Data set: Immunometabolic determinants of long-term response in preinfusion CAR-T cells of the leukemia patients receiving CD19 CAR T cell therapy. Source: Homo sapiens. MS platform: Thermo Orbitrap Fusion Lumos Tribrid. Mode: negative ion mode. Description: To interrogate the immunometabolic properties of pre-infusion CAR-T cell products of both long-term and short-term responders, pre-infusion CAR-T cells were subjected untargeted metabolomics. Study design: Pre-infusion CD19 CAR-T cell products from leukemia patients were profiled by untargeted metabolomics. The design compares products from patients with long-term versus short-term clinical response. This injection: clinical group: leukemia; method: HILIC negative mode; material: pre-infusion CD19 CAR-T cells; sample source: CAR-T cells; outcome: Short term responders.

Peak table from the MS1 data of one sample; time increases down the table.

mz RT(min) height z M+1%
288.909 6.72 8.0e4 - -
117.929 6.72 6.2e4 - -
374.920 6.72 5.2e4 - -
209.934 6.72 5.1e4 - -
315.928 6.72 3.9e4 - -
286.951 6.72 3.5e4 - -
123.902 6.72 3.2e4 - -
286.912 6.73 1.8e5 - -
92.928 6.73 3.2e4 - -
116.035 6.74 2.1e5 - -
133.014 6.74 3.5e4 - -
287.912 6.74 3.2e4 - -
129.056 6.75 2.0e5 1 8
125.125 6.75 1.7e5 - -
209.099 6.75 5.1e4 - -
75.011 6.75 3.9e4 - -
141.022 6.76 9.6e4 - -
141.020 6.76 7.2e4 - -
268.901 6.76 3.4e4 - -
456.923 6.76 3.2e4 - -
176.929 6.76 2.8e4 - -
173.004 6.77 5.3e4 - -
201.026 6.77 4.4e4 - -
156.944 6.77 3.6e4 - -
299.006 6.77 3.6e4 - -
114.936 6.77 3.3e4 - -
87.009 6.78 2.8e5 - -
159.939 6.78 3.9e4 - -
191.020 6.78 3.3e4 - -
116.972 6.79 2.2e5 - -
115.004 6.79 5.2e4 - -
157.025 6.79 3.7e4 - -
165.019 6.79 1.7e5 1 9
358.946 6.79 1.1e5 - -
121.030 6.80 1.9e5 - -
96.976 6.80 1.1e5 - -
110.025 6.80 7.2e4 - -
96.970 6.80 6.1e4 - -
280.978 6.80 3.5e4 - -
99.926 6.80 3.1e4 - -
173.957 6.81 2.0e5 1 17
286.000 6.81 1.7e5 - -
320.997 6.81 8.9e4 - -
432.953 6.81 6.8e4 - -
298.084 6.81 6.5e4 - -
136.991 6.81 5.9e4 - -
263.950 6.81 5.7e4 - -
362.982 6.81 4.7e4 - -
155.947 6.81 4.4e4 - -
273.979 6.81 3.9e4 - -
282.111 6.81 3.3e4 - -
295.085 6.81 3.3e4 - -
245.984 6.81 3.3e4 - -
242.176 6.81 3.2e4 - -
229.108 6.81 3.2e4 - -
236.105 6.81 3.0e4 - -
201.114 6.81 2.8e4 - -
111.020 6.82 3.0e5 - -
145.051 6.82 2.9e5 1 6
187.098 6.82 2.8e5 1 9
123.116 6.82 2.5e5 - -
159.066 6.82 1.9e5 - -
232.979 6.82 1.9e5 - -
127.076 6.82 1.3e5 - -
353.102 6.82 1.2e5 - -
103.040 6.82 1.1e5 - -
222.099 6.82 1.1e5 - -
370.131 6.82 9.2e4 - -
290.969 6.82 8.4e4 - -
201.077 6.82 7.1e4 - -
263.940 6.82 6.7e4 - -
403.000 6.82 6.6e4 - -
175.061 6.82 6.4e4 - -
76.970 6.82 6.3e4 - -
182.080 6.82 5.5e4 - -
271.233 6.82 5.4e4 - -
220.110 6.82 5.0e4 - -
215.092 6.82 4.9e4 - -
187.061 6.82 4.6e4 - -
293.081 6.82 4.6e4 - -
125.119 6.82 4.4e4 - -
231.123 6.82 3.7e4 - -
233.978 6.82 3.5e4 - -
156.001 6.82 3.2e4 - -
209.080 6.82 3.1e4 - -
231.088 6.82 3.1e4 - -
267.054 6.82 2.9e4 - -
94.981 6.83 2.4e5 - -
116.035 6.83 2.4e5 - -
102.020 6.83 1.9e5 - -
98.025 6.83 1.8e5 - -
174.955 6.83 1.4e5 - -
91.030 6.83 1.3e5 - -
116.072 6.83 1.1e5 - -
105.019 6.83 5.8e4 - -
241.093 6.83 5.4e4 - -
386.105 6.83 4.0e4 - -
227.973 6.83 2.8e4 - -
87.045 6.84 2.4e5 - -
173.082 6.84 2.4e5 - -
100.004 6.84 2.1e5 - -
129.056 6.84 2.1e5 - -
180.067 6.84 1.3e5 - -
163.061 6.84 7.1e4 - -
368.156 6.84 6.4e4 - -
214.968 6.84 4.9e4 - -
306.201 6.84 4.5e4 - -
262.070 6.84 4.4e4 - -
146.046 6.84 3.6e4 - -
136.040 6.84 3.4e4 - -
133.052 6.84 3.2e4 - -
341.966 6.84 2.8e4 - -
199.023 6.84 2.8e4 - -
202.018 6.84 2.8e4 - -
268.080 6.85 2.9e5 1 12
350.083 6.85 6.4e4 - -
295.065 6.85 5.9e4 - -
113.989 6.85 5.5e4 - -
271.963 6.85 3.6e4 - -
142.087 6.85 3.5e4 - -
104.010 6.86 1.8e5 - -
99.009 6.86 1.0e5 - -
276.943 6.86 1.0e5 - -
124.128 6.86 8.8e4 - -
336.964 6.86 7.7e4 - -
124.130 6.86 3.5e4 - -
208.059 6.86 3.3e4 - -
155.010 6.86 2.8e4 - -
142.041 6.87 7.2e4 - -
133.014 6.87 4.9e4 - -
396.931 6.87 4.8e4 - -
94.925 6.87 2.9e4 - -
317.064 6.87 1.8e5 - -
333.074 6.87 5.2e4 - -
293.891 6.87 4.1e4 - -
79.957 6.88 2.5e5 - -
215.032 6.88 1.9e5 - -
91.030 6.88 1.4e5 - -
271.004 6.88 1.3e5 - -
221.053 6.88 1.2e5 - -
344.083 6.88 7.4e4 - -
181.966 6.88 7.0e4 - -
336.910 6.88 6.1e4 - -
217.029 6.88 6.1e4 - -
319.062 6.88 5.3e4 - -
418.913 6.88 5.0e4 - -
370.869 6.88 4.9e4 - -
374.894 6.88 4.7e4 - -
306.086 6.88 4.6e4 - -
334.938 6.88 4.5e4 - -
338.964 6.88 4.3e4 - -
297.972 6.88 3.8e4 - -
414.887 6.88 3.4e4 - -
271.119 6.88 2.9e4 - -
183.962 6.88 2.8e4 - -
208.984 6.89 2.1e5 - -
102.020 6.89 1.7e5 - -
114.056 6.89 1.5e5 - -
202.038 6.89 8.7e4 - -
358.892 6.89 4.2e4 - -
123.022 6.89 3.1e4 - -
452.020 6.90 1.4e5 - -
196.060 6.90 3.5e4 - -
121.014 6.90 2.9e4 - -
237.091 6.91 1.7e5 - -
341.109 6.91 1.1e5 - -
452.134 6.91 7.0e4 - -
179.056 6.93 2.0e5 - -
202.105 6.94 2.8e5 - -
157.012 6.94 2.3e5 - -
171.027 6.94 1.5e5 - -
205.205 6.95 2.6e5 - -
364.979 6.96 2.9e5 - -
282.975 6.96 2.4e5 - -
70.339 6.96 2.0e5 - -
96.757 6.96 1.7e5 - -
79.450 6.96 1.5e5 - -
528.986 6.96 1.3e5 - -
124.002 6.97 3.1e5 - -
201.679 6.97 2.3e5 - -
117.258 6.97 1.8e5 - -
616.026 6.97 1.5e5 - -
608.992 6.98 2.8e5 - -
756.043 6.98 2.7e5 - -
133.002 6.98 2.4e5 - -
76.256 6.98 2.2e5 - -
73.655 6.98 2.2e5 - -
96.758 6.98 2.1e5 - -
446.982 6.98 2.0e5 - -
70.338 6.98 1.6e5 - -
117.259 6.98 1.6e5 - -
78.390 6.98 1.4e5 - -
76.257 6.99 2.3e5 - -
82.003 6.99 2.2e5 - -
140.593 6.99 1.8e5 - -
141.443 6.99 1.4e5 - -
198.976 7.00 2.3e5 - -
387.064 7.01 2.6e5 - -
128.005 7.01 1.5e5 - -
170.007 7.02 1.3e5 - -
171.027 7.03 1.6e5 - -
154.947 7.05 1.6e5 - -
181.072 7.05 1.0e5 - -
179.056 7.05 1.0e5 - -
101.024 7.06 1.3e5 - -
120.038 7.08 5.8e4 - -
100.004 7.10 1.2e5 - -
608.992 7.10 5.3e4 - -
120.057 7.10 3.5e4 - -
124.004 7.10 3.2e4 - -
89.814 7.11 8.2e4 - -
358.995 7.11 5.2e4 - -
125.125 7.11 5.0e4 - -
94.981 7.12 2.2e5 - -
276.991 7.12 6.7e4 - -
341.109 7.12 5.8e4 - -
268.130 7.12 4.3e4 - -
180.037 7.12 4.1e4 - -
222.030 7.13 9.6e4 - -
385.011 7.13 6.3e4 - -
120.017 7.13 5.8e4 - -
440.999 7.13 5.6e4 - -
154.996 7.13 5.4e4 - -
472.004 7.13 3.8e4 - -
225.995 7.13 3.3e4 - -
225.029 7.14 2.7e5 - -
323.044 7.14 1.1e5 - -
201.021 7.14 9.8e4 - -
280.997 7.14 7.9e4 - -
77.055 7.14 7.9e4 - -
303.034 7.14 7.8e4 - -
156.991 7.14 7.2e4 - -
203.047 7.14 6.5e4 - -
141.037 7.14 5.4e4 - -
390.001 7.14 5.2e4 - -
94.981 7.15 2.2e5 - -
143.071 7.15 1.5e5 - -
91.030 7.15 1.4e5 - -
201.352 7.15 1.2e5 - -
141.005 7.15 8.8e4 - -
178.294 7.15 7.3e4 - -
202.118 7.15 5.0e4 - -
239.071 7.15 4.9e4 - -
137.028 7.15 4.8e4 - -
197.093 7.15 3.9e4 - -
201.077 7.15 3.7e4 - -
467.014 7.15 3.0e4 - -
116.025 7.16 1.8e5 - -
101.024 7.16 1.2e5 - -
305.079 7.16 3.1e4 - -
191.108 7.16 3.1e4 - -
250.145 7.17 4.6e4 - -
121.014 7.17 4.0e4 - -
369.998 7.18 2.8e4 - -
112.999 7.19 2.5e5 - -
72.993 7.19 1.1e5 - -
158.939 7.19 6.1e4 - -
321.090 7.20 1.0e5 - -
106.078 7.21 5.4e4 - -
373.066 7.21 5.2e4 - -
88.067 7.21 5.0e4 - -
255.056 7.22 2.4e5 - -
647.108 7.22 1.5e5 1 19
337.059 7.22 1.4e5 - -
202.055 7.22 1.2e5 - -
419.062 7.22 9.2e4 - -
729.111 7.22 8.7e4 1 34
197.964 7.22 6.9e4 - -
501.065 7.22 5.8e4 - -
150.067 7.22 5.0e4 - -
583.068 7.22 4.6e4 - -
324.065 7.22 3.7e4 - -
433.133 7.22 3.2e4 - -
515.137 7.22 2.9e4 - -
565.104 7.22 2.6e5 1 20
115.040 7.22 1.9e5 - -
604.956 7.23 4.2e4 - -
202.120 7.23 3.4e4 - -
321.100 7.23 3.3e4 - -
111.020 7.24 2.7e5 - -
95.025 7.24 1.1e5 - -
266.082 7.24 5.7e4 - -
579.175 7.24 3.9e4 - -
202.106 7.28 2.0e5 - -
202.115 7.28 1.4e5 - -
89.814 7.28 6.9e4 - -
208.984 7.28 3.2e4 - -
112.999 7.29 2.7e5 1 6
440.949 7.29 1.1e5 - -
249.061 7.29 3.8e4 - -
522.952 7.30 7.5e4 1 22
440.895 7.30 6.2e4 - -
418.967 7.30 4.6e4 - -
522.898 7.30 4.4e4 - -
604.901 7.30 2.9e4 - -
91.030 7.31 1.3e5 - -
73.029 7.32 1.9e5 - -
99.009 7.32 9.7e4 - -
202.130 7.32 2.8e4 - -
115.040 7.33 2.1e5 - -
116.025 7.33 1.9e5 - -
89.814 7.33 4.1e4 - -
121.044 7.34 2.2e5 - -
94.981 7.34 1.8e5 - -
202.045 7.34 7.3e4 - -
211.075 7.35 3.4e4 - -
295.050 7.36 3.0e5 1 9
411.057 7.36 2.2e5 1 21
201.683 7.36 1.4e5 - -
79.957 7.36 1.4e5 - -
135.030 7.36 1.2e5 - -
202.473 7.36 1.1e5 - -
579.175 7.36 9.9e4 - -
661.179 7.36 7.1e4 1 28
453.104 7.36 6.7e4 - -
267.065 7.36 6.5e4 - -
287.052 7.36 6.5e4 - -
89.814 7.36 5.2e4 - -
475.191 7.36 3.6e4 - -
743.182 7.36 3.2e4 - -
202.074 7.36 2.9e4 - -
236.590 7.36 2.8e4 - -
474.995 7.36 2.8e4 - -
257.028 7.37 2.4e5 - -
235.076 7.37 1.6e5 - -
300.992 7.37 1.6e5 - -
377.100 7.37 1.3e5 - -
139.001 7.37 1.2e5 - -
259.073 7.37 1.2e5 - -
279.010 7.37 1.0e5 - -
335.089 7.37 9.6e4 - -
399.082 7.37 7.9e4 - -
333.074 7.37 7.1e4 - -
115.051 7.37 6.6e4 - -
489.034 7.37 6.5e4 - -
115.004 7.37 6.2e4 - -
295.097 7.37 4.5e4 - -
189.040 7.37 3.5e4 - -
519.013 7.37 3.2e4 - -
178.994 7.37 3.0e4 - -
317.064 7.37 2.8e4 - -
72.993 7.38 1.9e5 - -
122.976 7.38 1.1e5 - -
202.055 7.38 1.1e5 - -
215.017 7.38 7.1e4 - -
116.025 7.38 1.9e5 - -
133.014 7.39 2.1e5 - -
98.025 7.39 1.4e5 - -
175.025 7.40 1.3e5 - -
141.012 7.40 7.8e4 - -
236.953 7.40 3.8e4 - -
358.946 7.41 1.8e5 - -
116.929 7.41 1.4e5 - -
418.913 7.41 9.2e4 1 24
358.892 7.41 7.7e4 - -
119.947 7.41 5.6e4 - -
500.916 7.41 5.1e4 - -
125.043 7.41 4.6e4 - -
157.971 7.41 4.4e4 - -
202.476 7.41 4.0e4 - -
93.009 7.42 7.2e4 - -
176.929 7.42 3.0e4 - -
217.003 7.43 3.2e5 - -
91.030 7.43 1.4e5 - -
299.006 7.43 4.3e4 - -
314.979 7.44 1.9e5 1 10
215.960 7.44 1.1e5 - -
230.980 7.44 1.0e5 - -
231.978 7.44 8.3e4 - -
87.009 7.45 1.7e5 - -
157.012 7.45 1.0e5 - -
291.989 7.45 9.1e4 - -
282.958 7.45 3.7e4 - -
111.020 7.46 3.1e5 - -
112.999 7.46 2.9e5 1 5
88.004 7.46 2.4e5 - -
165.075 7.46 1.0e5 - -
108.013 7.46 7.7e4 - -
190.016 7.46 7.0e4 - -
208.921 7.46 4.5e4 - -
96.970 7.47 1.6e5 - -
276.943 7.47 1.2e5 - -
172.023 7.47 2.8e4 - -
95.025 7.47 1.3e5 - -
156.030 7.47 3.2e4 - -
115.040 7.48 2.0e5 - -
131.035 7.48 1.8e5 - -
91.030 7.49 1.3e5 - -
141.023 7.49 1.1e5 - -
202.089 7.50 2.5e5 - -
141.023 7.50 8.8e4 - -
336.964 7.50 8.1e4 - -
312.823 7.50 3.6e4 - -
199.036 7.50 2.9e4 - -
88.004 7.51 2.3e5 - -
121.030 7.51 1.8e5 - -
175.025 7.52 2.6e5 - -
103.004 7.52 1.7e5 - -
118.023 7.52 1.6e5 - -
99.009 7.52 1.4e5 - -
